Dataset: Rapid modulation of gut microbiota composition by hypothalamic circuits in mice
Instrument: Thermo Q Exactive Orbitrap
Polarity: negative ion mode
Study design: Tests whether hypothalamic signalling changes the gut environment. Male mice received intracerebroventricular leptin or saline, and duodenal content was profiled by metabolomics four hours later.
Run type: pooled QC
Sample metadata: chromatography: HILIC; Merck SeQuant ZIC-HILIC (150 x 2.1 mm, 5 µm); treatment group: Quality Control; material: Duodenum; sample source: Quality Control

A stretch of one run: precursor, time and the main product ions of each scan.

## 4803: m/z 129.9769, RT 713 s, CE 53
52.0251 | 3
53.0010 | 3
60.8914 | 4
61.9883 | 100
75.9991 | 4
88.0416 | 15
91.9894 | 12

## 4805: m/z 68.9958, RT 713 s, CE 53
54.0121 | 91
58.6869 | 100

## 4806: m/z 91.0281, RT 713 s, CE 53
52.7325 | 72
53.6436 | 74
53.8959 | 73
57.6882 | 89
66.7124 | 82
72.3598 | 100
79.4888 | 89

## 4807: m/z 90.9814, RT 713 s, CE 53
67.2707 | 92
70.5695 | 100
71.9741 | 86
82.7037 | 87

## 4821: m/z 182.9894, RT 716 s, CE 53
68.9959 | 100
112.9871 | 27

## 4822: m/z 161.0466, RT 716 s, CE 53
51.4526 | 91
54.3931 | 82
158.3122 | 100

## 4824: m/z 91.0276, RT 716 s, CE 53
53.9250 | 80
69.4698 | 100

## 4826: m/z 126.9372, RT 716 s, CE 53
82.9466 | 100
91.9923 | 51
117.0406 | 23

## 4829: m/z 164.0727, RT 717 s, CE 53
71.3145 | 100
71.6652 | 76
72.8657 | 72
89.2313 | 88
91.7832 | 90
91.9896 | 84
105.6825 | 80
110.4843 | 82
127.7196 | 79
127.7313 | 92
154.6301 | 99

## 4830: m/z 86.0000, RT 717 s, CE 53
52.3751 | 18
52.8031 | 17
60.3083 | 18
69.0586 | 23
86.0002 | 100

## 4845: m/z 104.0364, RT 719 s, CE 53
72.0092 | 55
74.0249 | 100
91.9912 | 4
104.0365 | 57

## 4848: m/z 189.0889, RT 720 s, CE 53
61.9883 | 100
74.0253 | 7
91.9924 | 3
97.0422 | 4
101.0730 | 3
104.0368 | 4
145.0636 | 6

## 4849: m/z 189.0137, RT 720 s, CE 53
61.9883 | 100
74.0250 | 7
84.0459 | 3
97.0417 | 4
101.0729 | 4
104.0365 | 4
145.0630 | 10
155.1405 | 2

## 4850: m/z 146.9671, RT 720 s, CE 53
61.9884 | 100
91.9926 | 7
122.1134 | 4

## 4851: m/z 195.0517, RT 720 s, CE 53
59.0137 | 100
71.0896 | 45
104.9058 | 54
185.8121 | 52

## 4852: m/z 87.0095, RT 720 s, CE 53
52.9768 | 78
55.2225 | 76
68.1383 | 100
74.1580 | 95

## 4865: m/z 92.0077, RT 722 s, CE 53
56.6290 | 82
82.4226 | 98
89.2289 | 100

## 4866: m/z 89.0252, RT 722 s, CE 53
65.5880 | 2
71.0139 | 3
73.6129 | 2
75.2117 | 2
89.0251 | 100

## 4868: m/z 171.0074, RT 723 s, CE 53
78.9594 | 100
96.9704 | 3
171.0076 | 3

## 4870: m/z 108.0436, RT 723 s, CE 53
61.9884 | 20
63.9624 | 43
75.0131 | 55
77.0287 | 100
88.0352 | 6
91.9924 | 12
108.0434 | 59

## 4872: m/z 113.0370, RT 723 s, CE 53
68.9959 | 100
84.9913 | 2

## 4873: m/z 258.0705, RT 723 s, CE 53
58.0295 | 51
70.0301 | 100
72.0092 | 100
74.0252 | 94
113.0376 | 76
114.0210 | 62
131.0476 | 78

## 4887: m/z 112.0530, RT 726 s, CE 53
52.3924 | 2
56.9098 | 2
60.1261 | 2
79.5232 | 3
91.9900 | 3
92.7034 | 3
99.4025 | 2
108.7523 | 2
112.0531 | 100

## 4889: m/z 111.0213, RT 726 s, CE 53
58.2666 | 3
78.9594 | 57
79.0896 | 3
92.8308 | 3
100.3073 | 3
108.4235 | 3
111.0215 | 100

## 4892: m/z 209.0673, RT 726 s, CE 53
53.9644 | 25
60.0074 | 23
68.9960 | 30
91.9896 | 100
95.9080 | 33

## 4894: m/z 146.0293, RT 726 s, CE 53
58.8943 | 38
91.9896 | 70
91.9946 | 44
102.0571 | 100
128.0366 | 45
142.9705 | 40

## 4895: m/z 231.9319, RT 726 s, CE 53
59.0139 | 50
60.0172 | 23
72.0175 | 11
80.9656 | 100
91.9902 | 15
99.9268 | 64
108.0789 | 15

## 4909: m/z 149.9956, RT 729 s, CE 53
69.8989 | 60
106.0062 | 100
127.1112 | 65
149.9957 | 88

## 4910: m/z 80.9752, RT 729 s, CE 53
55.8361 | 87
65.8316 | 92
68.9422 | 89
74.9966 | 100
78.3270 | 81

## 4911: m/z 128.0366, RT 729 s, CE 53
55.1549 | 12
56.7777 | 14
56.9256 | 12
59.2688 | 16
78.3381 | 14
91.9921 | 18
128.0367 | 100
